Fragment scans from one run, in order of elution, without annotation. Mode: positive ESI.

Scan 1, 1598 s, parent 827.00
above 50% of base peak: 827.009
15-50%: 537.265,683.095,783.218,808.312,809.351
below 15%: 299.321,336.341,372.153,391.092,419.317,426.886,428.930,487.822,494.871,518.219,565.316,613.003,636.242,639.046,648.566,653.313,667.117,674.372,696.869,699.321,726.451,737.949,742.446,744.395,745.252,747.003,754.987,768.972,781.922,794.656

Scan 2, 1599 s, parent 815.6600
above 50% of base peak: 665.406,757.706,797.383
15-50%: 328.088,397.143,413.122,415.165,446.223,459.132,467.307,475.148,480.785,481.348,495.347,511.364,523.188,559.571,563.113,567.218,567.967,595.412,611.641,613.088,651.340,683.229,692.142,717.077,720.331,725.618,749.985,754.841,755.444,770.291,783.261,787.234,798.674

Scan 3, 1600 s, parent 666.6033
above 50% of base peak: 648.091,649.353
15-50%: 299.228,482.364,545.323,549.945,602.328,606.847,609.332,621.349,622.384,623.325,648.791
below 15%: 264.984,345.169,367.152,399.072,418.332,427.235,439.134,451.345,475.363,489.162,491.035,519.554,521.258,539.284,546.288,547.631,549.052,568.238,594.246,600.175,608.428,612.176,638.495

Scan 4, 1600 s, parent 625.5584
above 50% of base peak: 373.226
15-50%: 369.072,391.275,551.637,567.149,569.265,607.303,608.140
below 15%: 313.292,320.105,327.257,333.097,351.372,364.286,367.171,372.126,390.689,414.128,453.120,497.355,509.546,515.131,520.867,538.472,539.035,542.571,563.240,564.356,568.592,571.293,579.281,580.254,581.266,589.434,590.620,606.719

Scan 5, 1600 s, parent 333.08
above 50% of base peak: 315.188
15-50%: 289.238,305.276,314.137
below 15%: 216.090,221.167,245.151,255.124,271.055,272.174,273.098,287.221,288.194,290.229,297.167,301.172,302.172,304.154,304.771,316.019

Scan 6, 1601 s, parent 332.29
above 50% of base peak: 314.257
below 15%: 273.161,286.096,287.106,288.267,289.184,304.258,315.150

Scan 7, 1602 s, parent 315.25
above 50% of base peak: 241.067
15-50%: 184.986
below 15%: 259.084,297.093

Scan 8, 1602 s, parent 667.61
above 50% of base peak: 607.388,649.093
15-50%: 361.230,455.266,505.192,521.207,540.428,586.457,605.608,626.437,650.273,651.079
below 15%: 303.329,319.174,332.175,335.141,345.161,362.976,388.068,421.197,449.302,476.130,495.277,507.384,524.039,555.143,573.243,577.116,582.414,584.137,587.366,591.321,609.332,613.238,622.332,624.457

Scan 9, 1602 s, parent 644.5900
above 50% of base peak: 626.206,627.020
15-50%: 367.362,482.201,502.331,512.672,573.346,584.347,586.219,599.260,600.202,612.218
below 15%: 303.198,315.249,331.179,356.259,397.154,407.245,423.363,446.441,469.054,471.526,499.570,508.164,517.724,518.320,528.257,546.244,565.635,582.430,583.115,585.135,590.057,598.388,600.768,617.304

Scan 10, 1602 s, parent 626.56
above 50% of base peak: 374.307,551.605,552.502,583.148,608.028,609.404
15-50%: 298.292,373.309,391.078,392.087,393.438,407.125,438.991,463.192,503.084,507.340,511.177,558.301,569.226,570.179,580.457,582.362,598.912,608.884
below 15%: 319.015,370.456,375.852,383.199,427.129,499.260,515.757,531.149,565.622,571.846,590.151,598.179

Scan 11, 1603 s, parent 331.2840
above 50% of base peak: 313.202

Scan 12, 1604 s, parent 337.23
above 50% of base peak: 319.095
15-50%: 279.160,291.253,301.151,309.239,320.138
below 15%: 235.238,238.292,239.020,263.042,267.112,269.240,275.211,277.163,278.217,281.178,283.166,292.039,293.128,294.099,295.205,305.211,310.174,322.256

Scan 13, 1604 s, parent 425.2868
above 50% of base peak: 407.161
15-50%: 381.086,397.148,408.113
below 15%: 281.288,307.114,310.136,324.293,336.144,338.260,340.047,343.052,350.201,353.111,354.171,356.391,357.162,365.094,366.036,367.223,368.872,379.207,380.283,382.347,383.201,389.204,394.353,398.210,406.289

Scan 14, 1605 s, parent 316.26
above 50% of base peak: 242.034
15-50%: 241.122
below 15%: 185.016,186.038,258.997,260.058,298.066

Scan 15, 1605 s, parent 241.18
above 50% of base peak: 185.030
15-50%: 223.050
below 15%: 195.005,196.135,197.141,199.202,202.921,213.063,224.036

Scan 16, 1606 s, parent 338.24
above 50% of base peak: 320.073
15-50%: 292.156,310.183,321.112,338.244
below 15%: 240.047,252.052,256.173,256.940,267.167,268.075,274.161,277.181,278.093,279.069,281.212,281.824,293.038,294.151,296.178,297.101,302.351,306.053,311.038,319.149,323.243,324.321

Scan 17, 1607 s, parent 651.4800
above 50% of base peak: 337.222
15-50%: 591.270,593.389,632.844,633.373,634.210
below 15%: 243.032,443.755,486.661,491.143,505.372,507.085,514.964,526.007,531.274,534.314,535.716,538.981,543.418,549.209,570.301,573.076,579.460,581.436,591.885,598.181,606.408,607.383,607.966,614.931,619.433

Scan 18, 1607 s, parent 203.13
above 50% of base peak: 185.001
15-50%: 175.123
below 15%: 146.115,159.137,161.158,162.193,186.231,188.063

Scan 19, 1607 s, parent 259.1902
above 50% of base peak: 242.092
below 15%: 232.138,241.106,243.101,245.148

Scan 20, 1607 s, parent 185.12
above 50% of base peak: 139.000
15-50%: 120.999,148.880,167.006
below 15%: 131.026,157.045

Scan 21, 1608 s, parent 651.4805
above 50% of base peak: 634.181,635.006,651.489
15-50%: 338.375,375.393,377.094,479.678,562.814,585.194,590.566,593.296,606.363,616.463,625.464
below 15%: 332.249,395.881,401.399,431.277,434.144,451.318,465.870,491.293,492.178,518.453,522.251,523.760,546.458,553.293,567.355,581.103,607.168,609.292,611.602,615.663,617.308,622.894

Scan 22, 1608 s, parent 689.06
above 50% of base peak: 670.306,671.350
15-50%: 355.282,356.150,436.379,448.892,635.244,643.399,644.269,645.344,652.799,653.526
below 15%: 219.238,339.162,345.145,372.351,397.214,420.366,490.418,493.274,513.171,515.332,523.577,525.062,534.261,550.917,556.398,557.301,558.986,573.993,600.425,607.370,626.486,650.648,656.431,659.492

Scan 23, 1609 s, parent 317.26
above 50% of base peak: 243.107
15-50%: 241.010,242.117,261.004,299.079
below 15%: 185.086,186.092,187.082,271.064,272.076,272.993,275.093,289.174,300.143

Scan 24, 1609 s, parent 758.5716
above 50% of base peak: 741.042
15-50%: 310.358,371.275,403.050,445.387,540.974,613.248,631.398,632.235,657.369,670.554,683.254,702.449,713.019,715.347,716.032,729.205
below 15%: 345.312,349.954,357.355,383.063,435.347,442.312,448.157,466.311,475.496,487.973,532.416,639.780,655.115,671.716,679.920,693.353,698.840,741.666,742.385

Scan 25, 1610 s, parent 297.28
above 50% of base peak: 265.239,279.062
15-50%: 247.226,269.111,280.215
below 15%: 173.140,197.054,198.101,212.990,225.121,227.136,241.187,251.230,252.060,253.261,254.212,255.310,256.092,261.051,262.206,270.230,281.112,282.337

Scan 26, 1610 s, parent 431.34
above 50% of base peak: 413.243
15-50%: 414.174
below 15%: 372.243,385.064,386.247,387.123,388.251,389.128,395.170,403.056

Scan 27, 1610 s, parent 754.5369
above 50% of base peak: 695.376
15-50%: 726.444,735.906,736.502,737.060
below 15%: 379.902,408.316,450.830,473.456,485.559,500.216,546.873,571.328,608.169,627.165,659.678,674.999,686.231,696.231,710.051,710.671,712.291,730.746

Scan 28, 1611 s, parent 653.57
above 50% of base peak: 635.196
15-50%: 355.393,389.399,411.260,507.221,521.361,525.508,572.889,591.228,606.944,608.834,609.547,610.256,618.557,626.305,636.315
below 15%: 275.072,276.814,291.855,338.173,338.898,343.669,347.344,395.347,401.309,455.131,465.487,491.153,526.645,527.268,537.286,574.232,577.194,582.356,616.678,624.463

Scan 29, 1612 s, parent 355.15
above 50% of base peak: 313.194
15-50%: 314.226,330.975,337.068
below 15%: 142.922,295.160,296.367,331.864,336.234

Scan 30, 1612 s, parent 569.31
above 50% of base peak: 551.081
15-50%: 524.404,525.350,533.141,550.209,552.465
below 15%: 177.977,186.082,239.213,246.856,250.130,351.276,361.160,373.138,375.347,393.199,427.103,439.263,447.278,467.162,470.313,473.060,484.026,489.299,496.339,505.497,507.167,508.591,509.269,511.153,515.311,523.326,526.406,533.905,537.415,542.246

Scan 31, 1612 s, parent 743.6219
above 50% of base peak: 725.176
15-50%: 381.276,418.920,433.203,445.271,451.311,538.400,567.361,568.602,616.323,654.365,697.030,699.085,700.297,705.507,716.140,726.391
below 15%: 269.033,315.347,379.800,382.908,393.065,402.402,413.118,414.230,499.698,526.422,597.348,617.100,632.869,641.596,663.263,675.305,683.243,702.389,725.805

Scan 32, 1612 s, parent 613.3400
above 50% of base peak: 613.336
below 15%: 200.155,252.114,255.282,309.199,387.297,415.277,433.324,440.142,451.304,481.500,484.277,486.334,487.332,493.513,494.995,499.226,515.399,527.285,531.346,534.687,541.401,552.321,553.268,567.074,568.296,569.317,570.303,571.153,576.944,578.367,585.345,594.296,595.103,596.298,604.113

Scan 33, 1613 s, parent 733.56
above 50% of base peak: 715.354
15-50%: 477.400,567.252,689.325
below 15%: 229.190,317.241,341.052,355.206,370.723,376.405,380.396,399.350,408.333,413.394,428.162,450.908,462.430,464.265,478.429,495.095,517.482,590.100,593.413,595.353,605.525,615.056,616.931,618.144,651.041,663.222,664.807,670.351,687.390,705.264,706.373,716.416

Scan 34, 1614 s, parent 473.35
above 50% of base peak: 413.265,431.188
15-50%: 455.194
below 15%: 355.329,357.217,414.183,415.075,427.145,428.346,429.194,430.361,436.929,445.282,454.302,456.224

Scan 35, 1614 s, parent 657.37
above 50% of base peak: 355.156,639.355
15-50%: 349.135,372.051,433.146,540.129,541.104,574.613,577.446,589.358,594.057,595.511,621.305,629.091,638.738,640.250
below 15%: 269.085,280.807,287.323,289.892,316.987,322.180,333.317,345.164,353.224,373.235,383.968,471.117,529.472,560.493,567.274,573.162,599.226,610.290,614.535,630.055

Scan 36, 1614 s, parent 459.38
above 50% of base peak: 441.122,442.233
15-50%: 413.243,415.080,416.101,423.172
below 15%: 277.345,287.062,296.309,317.153,329.013,343.307,349.288,357.160,359.199,362.309,369.337,375.337,377.296,379.368,388.248,389.201,391.127,398.280,399.348,400.279,401.157,405.217,414.195,417.087,417.832,424.194,427.114,429.194,431.225,432.268

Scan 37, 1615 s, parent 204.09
above 50% of base peak: 125.967,185.994
15-50%: 167.960
below 15%: 134.008,137.911,144.014,148.024,161.031,161.984,163.047,176.182,186.969,189.155

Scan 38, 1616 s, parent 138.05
above 50% of base peak: 95.969,96.869,109.909
15-50%: 69.035,95.003
below 15%: 56.035,79.042,81.027,108.119,120.019,121.144

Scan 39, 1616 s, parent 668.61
above 50% of base peak: 609.349,650.323,651.246
15-50%: 395.961,404.093,407.352,440.319,465.432,478.237,523.471,539.152,539.870,540.651,587.306,597.566,608.178,610.097,611.523,622.112,624.200,625.502,632.302,633.284
below 15%: 280.302,296.175,305.078,311.060,411.316,420.841,427.144,471.062,536.272,556.167,557.333,565.437,644.341

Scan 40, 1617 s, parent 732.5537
above 50% of base peak: 714.235
15-50%: 393.205,476.224,486.496,547.083,559.031,586.240,686.155,688.333,696.854
below 15%: 258.226,356.979,359.167,372.241,385.182,438.505,444.327,463.216,491.076,502.594,505.306,549.493,558.114,567.342,572.640,583.421,620.063,627.669,629.483,631.667,633.981,652.143,672.368,676.341,714.895,717.855

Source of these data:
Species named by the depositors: Coral reef sea water
Mass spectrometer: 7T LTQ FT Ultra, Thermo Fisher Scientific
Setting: near-shore hard bottom reef
Material: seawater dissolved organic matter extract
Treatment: off reef seawater
Method: reverse phase LC, positive ESI, FT-ICR
Project: MetaboLights MTBLS281 - GNPS Sponge exhalent seawater contains a unique chemical profile of dissolved organic matter
Keywords: Coral reef sea water
